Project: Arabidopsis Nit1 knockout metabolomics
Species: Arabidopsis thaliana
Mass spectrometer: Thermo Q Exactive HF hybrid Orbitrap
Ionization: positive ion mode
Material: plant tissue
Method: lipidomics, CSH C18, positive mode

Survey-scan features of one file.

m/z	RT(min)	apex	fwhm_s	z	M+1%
719.612	8.43	1.3e6	3	1	55
697.630	8.44	1.4e6	4	1	44
216.923	8.44	5.2e5	8	-	-
941.653	8.45	5.1e6	4	1	81
864.711	8.45	6.8e5	3	-	-
658.614	8.46	9.7e5	4	-	-
217.969	8.46	5.4e5	3	-	-
214.074	8.46	5.3e5	11	-	-
846.719	8.47	5.5e5	3	1	56
696.688	8.48	2.3e6	4	1	48
216.154	8.48	1.0e6	4	-	-
951.738	8.48	8.6e5	4	1	72
746.682	8.48	7.1e5	4	1	63
851.675	8.48	6.7e5	4	-	-
902.589	8.48	6.1e5	4	1	55
216.161	8.48	6.0e5	3	2	14
216.405	8.48	5.9e5	4	-	-
638.588	8.48	7.3e5	4	1	44
660.630	8.51	1.0e6	4	1	50
708.688	8.51	7.0e5	4	1	52
895.680	8.53	3.4e6	4	1	59
800.729	8.53	1.1e6	4	1	54
840.687	8.53	9.8e5	4	-	-
841.691	8.53	8.5e5	2	1	30
839.668	8.53	7.6e5	3	-	-
197.081	8.53	7.2e5	4	-	-
676.605	8.53	5.1e5	4	1	36
666.583	8.55	3.2e6	4	1	46
240.269	8.55	2.5e6	4	1	19
718.687	8.56	2.0e6	4	1	57
836.730	8.57	6.3e5	4	1	58
163.133	8.58	1.8e6	28	-	-
597.489	8.58	1.3e6	4	1	48
599.505	8.58	1.3e6	4	1	40
766.651	8.61	3.0e6	7	1	57
710.646	8.61	1.4e6	4	1	48
747.609	8.61	5.7e5	7	-	-
748.613	8.61	5.4e5	5	-	-
324.217	8.61	2.0e6	19	-	-
626.589	8.62	5.3e5	4	1	50
214.106	8.63	5.6e5	5	-	-
397.384	8.64	1.9e6	6	1	31
209.081	8.64	1.0e6	16	1	16
851.675	8.64	9.4e5	4	1	50
715.602	8.64	9.2e5	5	1	47
413.267	8.64	1.9e6	17	1	24
395.368	8.64	9.9e5	7	-	-
941.653	8.64	9.0e5	5	1	73
191.071	8.64	8.8e5	19	1	17
712.661	8.64	8.0e5	4	1	41
1015.810	8.64	5.2e5	4	-	-
1041.285	8.67	1.3e6	3	1	95
675.590	8.67	1.1e6	4	1	41
846.720	8.67	6.9e5	6	1	56
1040.285	8.67	1.2e6	4	-	-
670.636	8.67	1.0e6	4	1	49
792.613	8.67	9.6e5	4	1	61
1016.847	8.69	1.6e6	4	1	95
214.074	8.69	6.1e5	15	-	-
421.383	8.69	1.3e6	4	1	26
439.394	8.69	1.2e6	4	1	39
739.602	8.69	1.2e6	4	1	54
718.683	8.69	1.1e6	7	1	54
750.631	8.70	1.8e6	4	-	-
790.599	8.70	8.0e5	5	-	-
734.646	8.70	7.3e5	4	1	65
191.107	8.72	1.1e6	4	1	13
160.076	8.72	1.0e6	4	1	19
749.624	8.72	6.7e5	4	-	-
789.596	8.73	1.4e6	4	-	-
772.614	8.73	1.3e6	5	-	-
151.076	8.73	6.5e5	4	-	-
921.314	8.73	1.8e6	3	1	73
920.313	8.73	1.7e6	4	-	-
279.153	8.73	8.5e5	3	-	-
295.227	8.74	8.8e5	5	1	21
619.619	8.76	5.1e6	4	1	47
758.003	8.76	7.3e5	4	2	109
415.430	8.76	6.5e5	4	1	35
636.646	8.77	1.7e6	4	1	61
675.586	8.77	1.0e6	2	1	37
409.384	8.77	9.2e5	4	1	35
862.619	8.77	8.7e5	4	1	63
367.337	8.77	7.8e5	4	1	36
704.636	8.77	7.5e5	4	1	49
639.512	8.77	7.1e5	2	1	65
393.291	8.77	5.0e5	19	-	-
214.102	8.78	1.5e6	22	-	-
680.599	8.79	1.1e6	3	1	45
1016.847	8.80	9.4e5	6	1	67
722.704	8.80	7.8e5	4	1	50
1021.802	8.80	5.8e5	5	1	86
214.080	8.81	1.4e6	19	-	-
782.647	8.82	7.7e5	3	1	40
828.702	8.82	7.2e5	3	1	73
860.734	8.83	2.5e6	5	1	71
285.010	8.84	5.1e5	1	-	-
865.690	8.86	3.9e6	4	1	43
263.820	8.86	3.2e6	4	-	-
264.069	8.86	3.0e6	4	2	31
